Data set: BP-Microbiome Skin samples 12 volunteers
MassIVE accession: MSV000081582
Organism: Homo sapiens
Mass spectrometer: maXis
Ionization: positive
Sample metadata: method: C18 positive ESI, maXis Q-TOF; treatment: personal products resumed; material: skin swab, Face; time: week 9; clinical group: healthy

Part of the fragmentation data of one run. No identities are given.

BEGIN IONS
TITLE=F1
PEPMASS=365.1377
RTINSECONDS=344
117.0560 100
178.9655 98
194.8334 9
203.1475 64
219.1858 52
219.2123 77
235.9220 69
320.2538 84
323.1669 56
331.1888 39
347.3166 77
348.1952 69
363.2209 84
END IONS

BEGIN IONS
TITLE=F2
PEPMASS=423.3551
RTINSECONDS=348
115.0749 43
137.0922 26
142.1303 33
167.1108 42
207.1305 27
227.1022 37
246.0744 28
288.9180 36
320.2944 100
321.2932 27
326.1934 41
339.1002 39
342.0130 39
381.1643 26
405.2266 27
406.2877 32
407.3342 29
420.7348 26
END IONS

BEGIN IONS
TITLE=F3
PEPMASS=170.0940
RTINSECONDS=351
92.0520 100
152.9436 91
END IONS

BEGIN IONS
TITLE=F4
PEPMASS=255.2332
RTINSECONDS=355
84.0899 96
95.0903 68
97.0994 64
111.0778 70
113.1341 66
125.0358 74
131.0686 64
149.1374 95
149.1593 74
151.1519 100
153.1257 80
176.9739 95
185.1561 84
195.2081 80
211.1873 99
237.2206 68
239.1516 69
255.2356 65
END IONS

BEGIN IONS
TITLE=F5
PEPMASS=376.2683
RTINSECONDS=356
107.0873 18
125.0932 28
145.1184 25
153.0877 39
171.1334 19
172.1361 18
189.1236 21
194.9915 20
217.1424 70
218.1422 27
233.0787 17
247.0422 27
267.2000 22
299.1990 20
337.1082 17
357.1772 22
359.2412 100
360.2532 34
END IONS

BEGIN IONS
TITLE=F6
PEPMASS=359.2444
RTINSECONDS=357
105.0462 39
125.0965 47
140.0172 35
141.0848 41
153.0921 70
163.0755 86
172.1074 33
185.1127 43
189.1115 67
213.1330 48
217.1420 100
226.1207 48
283.1690 36
284.2773 33
294.2339 40
295.1996 62
326.2833 45
343.1574 39
END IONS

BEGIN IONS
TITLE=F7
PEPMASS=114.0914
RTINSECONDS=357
80.5959 13
114.0912 100
END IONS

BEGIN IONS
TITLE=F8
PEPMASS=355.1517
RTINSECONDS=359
142.9421 21
149.0888 27
175.1328 39
219.2064 24
235.9616 48
282.2766 34
287.1503 30
308.0700 33
319.2320 38
331.2213 33
338.2296 35
338.3357 27
339.1882 19
353.1760 31
353.2059 43
353.2357 17
353.2656 38
355.1503 100
END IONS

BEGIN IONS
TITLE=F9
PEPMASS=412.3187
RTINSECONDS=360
94.0155 44
107.0826 46
107.1017 48
118.9802 39
127.0757 43
140.0657 39
142.9349 36
149.0573 42
153.1257 39
177.1220 44
260.9621 38
277.2194 38
320.2587 57
355.1444 47
378.2013 34
410.3450 44
410.3772 35
412.3213 100
END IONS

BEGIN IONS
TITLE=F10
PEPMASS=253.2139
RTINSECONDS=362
109.0983 34
121.1015 34
139.1096 43
143.1060 26
151.1102 38
179.1037 26
189.1727 13
191.1795 32
193.1912 21
197.1570 27
219.2106 22
230.1138 48
235.2100 21
237.2244 36
253.2124 100
END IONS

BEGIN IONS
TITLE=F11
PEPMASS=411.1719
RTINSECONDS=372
95.0147 32
209.1538 29
211.1005 29
225.1115 28
243.1722 29
244.1666 28
259.1604 34
261.1965 32
267.1252 36
269.1826 28
280.1797 32
294.8070 33
305.1912 31
306.2026 31
313.2017 48
350.2345 34
357.8048 40
411.1741 100
END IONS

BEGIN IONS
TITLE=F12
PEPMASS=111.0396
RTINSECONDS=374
79.0188 35
88.0213 45
90.5231 37
97.5485 12
99.5138 45
99.5337 40
99.6348 17
100.0321 42
100.4481 13
100.5058 50
102.1628 20
102.2110 9
102.3176 9
108.5197 47
108.5378 100
END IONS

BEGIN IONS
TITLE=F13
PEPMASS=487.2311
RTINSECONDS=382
133.0859 18
159.1140 24
213.1272 17
221.1355 19
228.2031 18
239.1481 16
265.1826 20
273.1764 16
286.1003 24
337.2433 23
367.2787 20
369.1975 15
407.3387 44
408.2859 19
408.3488 37
427.1365 16
471.2999 17
487.2290 100
END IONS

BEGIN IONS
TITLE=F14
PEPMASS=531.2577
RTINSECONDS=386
177.1153 9
232.1477 7
239.1264 9
246.0899 9
252.0917 7
317.2543 7
411.2592 8
414.2074 8
451.3599 31
452.3116 8
452.3666 9
455.3396 8
482.2289 8
495.3918 9
522.3540 7
523.1767 7
529.3530 8
531.2569 100
END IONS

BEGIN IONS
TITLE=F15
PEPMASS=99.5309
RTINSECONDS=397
88.0220 97
90.5306 34
95.5774 25
97.0112 100
97.0313 49
97.5288 17
99.5316 40
END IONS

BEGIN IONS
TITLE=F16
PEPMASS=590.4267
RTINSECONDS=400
95.0844 44
147.0856 51
163.1081 41
193.1193 39
200.9573 52
250.1732 45
251.1961 43
252.1611 61
279.2119 40
291.2371 52
345.2335 47
403.2000 42
501.1293 41
509.2747 43
529.3697 41
573.3968 55
574.4058 66
590.4333 100
END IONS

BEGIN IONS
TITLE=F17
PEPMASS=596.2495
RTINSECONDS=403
105.0320 23
130.1530 21
140.1371 26
149.0593 92
150.0612 21
155.0875 33
163.0743 100
164.0797 29
186.0794 27
193.0862 26
233.0846 25
342.1170 25
369.1591 28
399.1509 23
427.3540 24
441.2401 22
562.7191 25
594.5054 22
END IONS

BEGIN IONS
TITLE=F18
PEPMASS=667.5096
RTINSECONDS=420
102.0662 5
105.0745 6
133.0857 4
157.0990 4
167.1054 4
308.7118 4
315.1861 4
339.2492 60
340.2523 9
342.2350 4
351.2504 100
351.3068 5
352.2509 26
353.2514 5
367.7163 4
504.3962 4
506.3753 6
525.3520 5
END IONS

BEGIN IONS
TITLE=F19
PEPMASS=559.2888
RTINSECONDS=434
105.0706 2
117.0904 2
125.8573 2
133.0859 1
140.1042 2
177.1683 2
239.0804 3
241.1289 2
323.2561 2
363.0676 2
391.2766 2
439.3390 4
455.3334 2
456.3338 2
479.3845 5
541.3995 2
541.4976 2
559.2907 100
END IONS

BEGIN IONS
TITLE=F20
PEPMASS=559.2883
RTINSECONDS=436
95.0845 9
106.0776 9
120.0887 9
132.9874 13
179.0426 11
207.8064 8
272.0047 9
287.1436 9
303.2253 12
329.3210 8
331.2286 8
335.1839 10
439.3467 14
479.3376 8
479.3980 20
542.4919 8
544.4694 8
559.2893 100
END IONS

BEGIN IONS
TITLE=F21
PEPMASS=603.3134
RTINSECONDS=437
81.0695 7
126.1005 8
133.0881 9
158.0150 7
175.0958 8
204.0862 7
235.2079 6
255.1246 8
406.7486 7
435.3014 6
483.3737 12
523.4297 6
524.4246 7
533.7883 7
585.3462 6
599.6544 8
601.3399 7
603.3130 100
END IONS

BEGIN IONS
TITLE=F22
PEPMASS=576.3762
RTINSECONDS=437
97.1039 33
133.0860 29
155.1814 27
167.1519 34
177.1124 49
284.1867 29
356.9065 29
377.2738 26
386.3436 29
395.2563 29
467.2646 26
479.3926 82
480.3923 39
489.2566 36
496.4218 100
496.4988 34
497.4187 81
498.4350 36
END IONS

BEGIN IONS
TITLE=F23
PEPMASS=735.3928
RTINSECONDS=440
239.0866 3
309.1350 4
343.8684 4
365.2737 3
377.2595 5
378.2740 5
505.1741 3
615.4372 11
615.5206 3
616.4487 4
633.4625 4
634.4491 8
635.4617 4
637.4644 3
655.4960 4
730.4752 5
733.4763 4
735.3913 100
END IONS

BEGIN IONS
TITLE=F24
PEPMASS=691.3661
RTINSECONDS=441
133.0881 4
182.1279 3
239.0847 4
299.1851 4
302.0839 4
310.2474 4
329.2054 4
347.2547 5
365.2644 19
371.1594 4
373.1881 3
405.0705 3
526.0500 5
563.2756 4
571.4177 11
611.4796 4
654.4483 4
691.3685 100
END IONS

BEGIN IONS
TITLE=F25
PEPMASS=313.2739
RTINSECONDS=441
79.9457 83
89.0575 100
95.0844 86
128.9831 78
135.0423 82
135.1139 62
140.1512 71
149.1591 63
169.0799 68
173.1337 68
205.1981 98
224.1639 89
237.2305 65
240.2560 82
267.1446 63
269.2151 68
281.1653 65
297.1016 68
END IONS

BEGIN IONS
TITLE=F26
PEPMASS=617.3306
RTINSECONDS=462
95.0476 7
151.1102 7
176.0336 8
213.1097 6
309.1300 7
315.2289 6
317.1748 7
354.1665 7
365.1596 6
497.3805 17
498.3815 6
499.8221 6
514.3300 6
514.4066 6
557.3843 6
566.4271 6
615.3945 9
617.3304 100
END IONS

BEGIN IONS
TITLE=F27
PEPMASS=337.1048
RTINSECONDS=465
90.0659 38
97.0268 24
149.1372 29
151.0979 28
219.1208 28
227.2309 19
235.0889 21
239.1110 8
246.1959 20
251.1740 27
279.2119 29
307.2747 21
317.2047 25
319.2829 23
320.2285 21
321.2787 35
335.2547 29
337.1045 100
END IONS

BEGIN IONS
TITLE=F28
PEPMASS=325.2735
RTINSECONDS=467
111.0756 23
111.1196 54
113.0622 23
121.8947 39
123.1093 35
135.0816 28
137.0945 42
167.1390 38
169.1186 40
177.0636 37
183.1327 41
261.2221 46
262.2287 34
266.1480 27
274.2648 45
279.2326 100
280.2427 32
308.2617 33
END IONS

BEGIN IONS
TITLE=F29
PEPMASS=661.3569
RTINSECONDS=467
140.0712 28
159.1013 28
175.1116 16
183.0251 21
186.1228 17
200.1128 15
231.1433 18
245.1429 19
252.8720 15
260.8591 17
347.1977 17
379.3268 16
381.2380 18
391.3219 17
453.3524 18
512.7081 15
657.4827 17
661.3564 100
END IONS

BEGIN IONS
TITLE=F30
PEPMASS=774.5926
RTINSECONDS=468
89.0614 65
107.0894 26
133.0847 28
149.0961 25
177.1080 24
184.0702 24
250.1861 29
273.2027 27
310.2827 21
330.2525 21
353.8040 21
371.1061 25
408.3141 30
417.9669 22
533.3433 25
692.5048 31
758.5729 29
774.5945 100
END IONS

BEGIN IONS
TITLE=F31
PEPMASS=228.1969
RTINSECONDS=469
90.9776 75
91.0535 58
95.0885 89
96.9682 55
109.1013 88
121.1016 52
127.0825 88
151.1396 86
155.1074 64
163.1591 58
172.0814 52
175.1539 100
177.1564 62
186.9783 53
193.1610 71
212.1735 70
219.8780 63
228.1997 56
END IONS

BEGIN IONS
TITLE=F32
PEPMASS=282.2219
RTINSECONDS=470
109.0983 12
111.1154 13
113.0960 18
169.0954 14
201.0730 13
208.1016 2
210.1254 13
210.8175 13
211.1338 16
229.0777 2
231.1494 10
255.0866 13
263.8893 14
271.0448 10
279.8569 5
282.2228 100
END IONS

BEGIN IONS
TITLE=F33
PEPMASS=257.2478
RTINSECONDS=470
89.0557 13
90.9738 29
139.1130 41
175.1459 25
196.7665 3
203.0340 14
215.0439 24
217.2329 20
257.2500 100
END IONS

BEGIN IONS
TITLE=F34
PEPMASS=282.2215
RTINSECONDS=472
163.0751 31
167.1390 34
186.1174 51
202.0324 5
211.1524 58
239.1572 19
243.8435 42
247.1701 45
264.1540 42
275.0818 5
282.2191 100
END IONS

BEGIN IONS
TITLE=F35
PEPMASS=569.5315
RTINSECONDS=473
135.0862 7
223.0996 7
295.1380 7
295.1892 6
301.2087 14
303.1905 7
313.1980 10
317.2522 7
331.2174 12
341.1935 7
377.2776 7
402.2666 6
417.2150 7
446.2357 7
539.4985 7
567.3759 14
567.4299 7
569.5330 100
END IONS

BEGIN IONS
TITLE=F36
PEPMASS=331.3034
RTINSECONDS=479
97.0975 19
99.0603 22
105.0309 19
107.0709 28
117.0711 41
118.0777 28
131.0914 19
149.0596 100
149.0937 24
150.0688 25
166.1178 20
170.0896 19
213.1243 26
249.2217 19
295.2883 24
314.3001 27
327.0378 25
331.3017 57
END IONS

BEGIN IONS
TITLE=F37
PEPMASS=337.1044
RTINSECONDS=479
107.0709 20
108.0791 21
171.0918 24
219.0357 11
246.2243 22
300.1558 10
302.3398 8
317.1909 26
318.2043 13
318.3036 15
319.2805 18
320.2573 19
324.3436 2
335.1802 7
337.1038 100
END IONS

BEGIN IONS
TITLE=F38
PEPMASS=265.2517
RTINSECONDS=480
94.0733 22
95.0864 36
97.1013 33
109.0962 25
112.1151 28
129.0531 33
134.9430 33
149.1349 22
149.1689 38
163.1437 33
177.1695 33
182.2246 16
191.1795 35
207.0991 31
209.1266 43
247.2455 58
257.0620 31
265.2555 100
END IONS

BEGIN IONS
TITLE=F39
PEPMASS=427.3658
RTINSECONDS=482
93.0696 23
98.1010 24
109.1025 22
114.0918 26
141.0895 24
164.1482 23
175.1459 33
210.1167 22
227.1801 22
299.2785 33
317.3112 24
330.2523 23
364.3207 22
385.3597 24
409.3318 40
425.2240 42
425.3347 29
427.3688 100
END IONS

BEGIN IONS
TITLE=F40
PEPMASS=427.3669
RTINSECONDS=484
93.0695 41
107.0873 51
110.0993 47
122.1034 43
123.0784 44
141.0942 50
191.1328 50
214.1761 40
215.0177 53
229.1920 42
289.2967 49
297.2216 47
311.2953 47
324.3792 40
367.3297 61
407.3704 46
411.3925 45
427.3629 100
END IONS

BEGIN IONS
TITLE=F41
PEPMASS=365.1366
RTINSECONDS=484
112.1193 17
165.0945 13
184.8828 16
185.9900 6
186.1093 6
221.0142 16
232.0691 9
237.0897 17
269.8712 9
314.1780 16
319.2867 15
320.2892 10
346.7090 7
347.2756 12
347.3300 17
363.1681 10
365.1378 100
END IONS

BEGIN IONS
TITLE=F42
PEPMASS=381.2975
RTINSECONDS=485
93.0753 17
111.1175 17
151.0980 15
172.1099 23
189.0003 20
199.0260 17
202.0268 16
217.0307 16
238.1653 17
245.0682 22
255.0929 18
291.2780 18
296.0232 18
315.2289 16
317.1377 17
357.1955 22
365.3040 17
381.3013 100
END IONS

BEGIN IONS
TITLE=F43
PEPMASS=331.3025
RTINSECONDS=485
97.1033 61
105.0380 10
113.0791 32
139.0778 8
149.0600 100
150.0612 30
220.1314 44
258.8659 31
265.9114 39
285.0151 19
321.2753 10
327.2102 29
329.3151 34
329.3894 5
331.3069 31
END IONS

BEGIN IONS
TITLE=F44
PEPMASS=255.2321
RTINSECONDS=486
97.1091 68
109.1003 86
113.0939 45
121.0997 66
125.1357 79
133.0904 44
135.1162 86
149.1300 78
158.1250 83
187.0787 52
191.1815 64
205.1953 48
209.1871 43
209.2387 91
223.2095 73
224.2115 62
239.1511 56
255.2296 100
END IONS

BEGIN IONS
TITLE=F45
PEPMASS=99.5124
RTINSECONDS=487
82.3146 100
94.3164 8
96.6669 8
END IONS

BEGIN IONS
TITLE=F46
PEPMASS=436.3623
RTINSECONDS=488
119.0473 29
133.0812 39
140.0618 37
151.1541 42
153.0886 34
179.1808 40
195.1207 42
216.8374 37
223.1174 32
231.0012 37
288.2796 30
323.2773 32
349.1822 36
391.3387 100
391.3808 37
402.7891 39
416.3342 33
419.3390 32
END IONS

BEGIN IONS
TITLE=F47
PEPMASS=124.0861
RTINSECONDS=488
124.0351 29
124.0854 100
END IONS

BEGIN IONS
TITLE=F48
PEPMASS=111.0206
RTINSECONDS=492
92.9469 62
97.0094 100
106.0142 84
109.0249 89
111.0233 86
END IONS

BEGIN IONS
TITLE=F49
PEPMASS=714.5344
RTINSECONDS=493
125.1359 28
135.1048 30
157.0246 28
175.0960 47
177.1115 26
254.1384 28
283.2628 25
289.1515 24
315.2292 24
356.2575 25
399.7433 27
429.2617 32
577.3950 25
618.4536 32
674.4225 24
690.4848 26
712.5400 28
714.5298 100
END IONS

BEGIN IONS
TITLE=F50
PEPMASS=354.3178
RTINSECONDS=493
117.0711 59
131.0892 85
144.9623 43
152.1532 59
165.0921 47
184.8965 33
216.9168 49
227.1294 55
240.9408 33
247.2423 45
249.1841 47
249.2155 32
261.1100 55
313.2910 31
318.7579 39
331.3052 100
349.3093 50
352.3361 44
END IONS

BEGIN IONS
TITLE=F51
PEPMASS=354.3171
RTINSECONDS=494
111.0630 52
165.0945 34
193.1996 53
195.1803 44
217.0484 32
244.1138 43
249.1893 40
261.7205 41
285.8145 46
307.2557 47
307.2819 29
328.8017 41
331.2988 34
332.2930 48
332.3203 50
333.9729 34
339.3273 36
354.3165 100
END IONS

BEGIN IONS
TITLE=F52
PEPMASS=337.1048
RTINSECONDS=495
111.9299 37
137.1341 26
143.0846 30
165.1634 27
169.1988 21
190.9019 27
202.8952 24
244.8379 7
276.0191 19
279.2685 27
319.2013 27
319.2937 29
335.1800 80
337.1029 100
END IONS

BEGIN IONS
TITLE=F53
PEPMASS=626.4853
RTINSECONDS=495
117.0538 34
133.0835 60
182.8907 39
187.8626 31
205.1059 34
239.2033 39
248.9203 31
292.2559 31
341.2707 33
341.3148 32
370.1490 31
428.2997 31
481.0686 31
525.4118 30
582.9871 34
623.4219 33
624.3992 30
626.4834 100
END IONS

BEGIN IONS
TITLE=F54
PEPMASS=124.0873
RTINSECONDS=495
123.0921 59
123.9621 44
124.0352 59
124.0870 100
END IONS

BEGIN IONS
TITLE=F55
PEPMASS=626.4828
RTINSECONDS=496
89.0624 25
125.1336 25
161.0860 19
170.1518 19
177.1114 25
205.1157 25
212.0895 19
257.2311 20
301.2796 21
352.8847 21
366.2737 24
416.1400 21
427.7736 19
442.2515 21
447.7281 19
467.2864 21
557.1547 22
626.4792 100
END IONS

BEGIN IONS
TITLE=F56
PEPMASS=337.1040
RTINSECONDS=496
142.1233 19
250.8153 3
253.9481 3
314.9115 18
335.1802 34
337.1066 100
END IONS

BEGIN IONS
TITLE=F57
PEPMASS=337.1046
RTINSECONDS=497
79.9494 2
87.0505 23
139.8504 6
162.9054 14
190.1340 12
190.9023 15
199.8714 2
200.8591 11
222.2190 3
258.8568 15
261.7208 12
276.8723 16
280.1833 19
280.7693 4
319.2837 11
335.2873 18
337.1076 100
END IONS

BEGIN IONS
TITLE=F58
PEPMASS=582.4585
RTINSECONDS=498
89.0596 21
111.1114 27
133.0845 33
134.0925 28
170.9958 20
177.0905 24
202.0668 20
205.1102 26
211.2424 21
239.1533 28
263.1571 25
272.8516 29
360.7557 23
534.7358 25
565.5815 23
565.8936 22
579.3821 24
582.4662 100
END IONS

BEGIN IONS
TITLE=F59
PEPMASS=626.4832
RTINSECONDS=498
95.0865 24
107.0834 17
133.0861 21
184.8967 27
212.1361 18
290.2446 17
309.2858 21
345.3266 18
395.3085 24
429.1402 17
468.3532 21
491.0840 19
525.3171 21
562.1591 17
588.2510 16
622.1036 26
624.3964 20
626.4756 100
END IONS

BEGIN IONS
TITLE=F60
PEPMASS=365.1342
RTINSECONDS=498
139.0007 63
149.0284 79
173.0818 58
184.0839 93
184.8947 100
185.1535 48
223.8905 76
226.9497 60
252.8725 48
265.1021 84
270.8914 99
292.9535 51
296.8760 73
307.1743 52
324.7773 57
336.0364 45
347.2762 51
358.1589 49
END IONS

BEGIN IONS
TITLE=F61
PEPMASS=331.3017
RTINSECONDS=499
77.0068 81
85.0974 74
90.9777 78
95.0167 67
97.1014 68
117.0518 78
117.0733 62
138.9068 71
149.0586 96
150.0590 100
162.9099 76
269.8518 53
288.2193 56
309.9222 67
313.3051 81
315.2928 75
329.1829 62
329.2455 69
END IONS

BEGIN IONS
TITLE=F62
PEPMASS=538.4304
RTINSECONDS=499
89.0595 21
93.0792 16
133.0882 22
133.1112 23
165.0691 20
182.8989 22
224.1731 17
270.2438 21
299.2996 17
333.1889 19
360.3138 16
462.3493 16
493.4078 16
496.2603 16
518.2603 21
535.3626 21
535.4160 18
538.4332 100
END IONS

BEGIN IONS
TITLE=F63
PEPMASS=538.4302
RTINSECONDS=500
103.0730 28
112.1151 40
123.0740 32
141.1654 43
173.1442 29
177.1086 47
215.0730 28
226.2163 38
283.1731 37
291.1253 29
301.3000 39
353.3140 34
377.3240 26
441.2927 27
498.4985 43
521.3734 26
521.4596 34
538.4323 100
END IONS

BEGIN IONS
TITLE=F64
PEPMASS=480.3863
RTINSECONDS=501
93.0695 73
95.0476 63
115.1112 76
117.0947 82
153.0936 74
161.0304 62
177.9907 64
231.1947 70
232.1871 87
252.1139 74
293.2014 64
311.2777 63
314.1779 60
329.3172 65
416.8010 75
435.3595 100
463.3521 60
478.5169 93
END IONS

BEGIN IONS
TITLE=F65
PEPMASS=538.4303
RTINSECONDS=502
89.0557 46
101.0707 44
102.0744 48
103.0710 39
133.0884 38
159.1014 42
161.1188 51
169.1963 35
177.1126 33
193.1194 39
196.1257 40
256.0909 35
311.2041 32
439.2798 36
521.4232 33
523.5136 41
535.3782 39
538.4307 100
END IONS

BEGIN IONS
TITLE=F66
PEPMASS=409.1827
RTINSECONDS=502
116.0540 22
117.0581 17
128.1452 29
141.0918 18
171.0164 21
172.1158 100
173.1201 33
192.0105 26
198.0821 25
202.9236 23
204.0887 23
204.1232 21
205.0904 21
233.2031 25
237.1418 23
293.0483 20
355.2261 18
409.1820 19
END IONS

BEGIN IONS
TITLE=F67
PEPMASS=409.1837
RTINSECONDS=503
101.0587 29
102.8491 19
116.0526 53
123.0850 19
152.1040 26
172.1140 100
173.1150 21
181.0565 19
184.8910 27
187.1495 18
206.0733 20
283.1221 20
310.6994 23
349.2567 27
362.8651 18
366.8064 19
389.3387 19
407.3022 19
END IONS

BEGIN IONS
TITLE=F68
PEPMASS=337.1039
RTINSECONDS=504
95.0853 20
97.1033 20
151.1518 19
184.8937 16
185.1343 19
191.1795 17
200.9462 20
275.2832 17
319.2758 19
337.1005 100
END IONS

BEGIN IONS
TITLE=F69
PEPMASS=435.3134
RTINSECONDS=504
96.9212 37
147.0448 48
179.0697 100
180.0700 40
193.1222 38
195.1211 37
196.1229 32
219.1798 31
225.0249 28
227.0573 32
262.1837 32
278.2198 32
298.8621 34
321.8672 43
391.3445 38
408.3460 43
420.3394 30
421.3263 32
END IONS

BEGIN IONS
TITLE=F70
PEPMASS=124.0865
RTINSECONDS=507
123.0918 15
123.9667 17
124.0353 23
124.0859 100
124.1062 19
END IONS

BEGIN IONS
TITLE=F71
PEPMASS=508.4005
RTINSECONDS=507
95.0845 58
97.1053 65
123.0807 61
135.1118 59
165.0921 64
200.1468 67
228.1582 58
229.1441 65
233.1122 64
257.1898 62
302.2225 61
381.3308 78
411.2761 66
469.3774 66
493.4478 75
506.3568 100
506.4354 59
508.3995 83
END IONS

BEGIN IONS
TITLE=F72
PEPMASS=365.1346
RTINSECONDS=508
149.0210 34
173.1523 46
184.8884 72
198.1019 42
206.1535 47
211.0054 33
212.1157 39
224.0183 55
254.1194 34
303.0179 26
320.9373 43
331.1672 33
337.8242 19
345.8216 22
346.3430 25
347.3315 37
359.6764 19
365.1353 100
END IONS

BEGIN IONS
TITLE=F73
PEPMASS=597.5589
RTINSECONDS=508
101.0568 38
109.1005 42
151.1104 43
175.1460 36
217.0661 41
217.1921 38
231.1950 51
237.1083 40
240.8884 48
253.1917 39
285.1530 37
303.1528 39
320.6809 36
464.3177 37
500.1739 44
553.4168 34
594.4175 43
597.5642 100
END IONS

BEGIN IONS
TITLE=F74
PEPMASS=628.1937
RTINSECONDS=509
133.0881 28
148.1172 27
182.0585 31
223.0633 60
224.0631 34
225.0468 100
265.0137 40
282.0504 31
285.0085 91
297.0884 39
299.0615 56
355.0723 76
356.0731 52
360.0323 37
371.1042 46
372.1017 40
445.1219 31
446.1233 28
END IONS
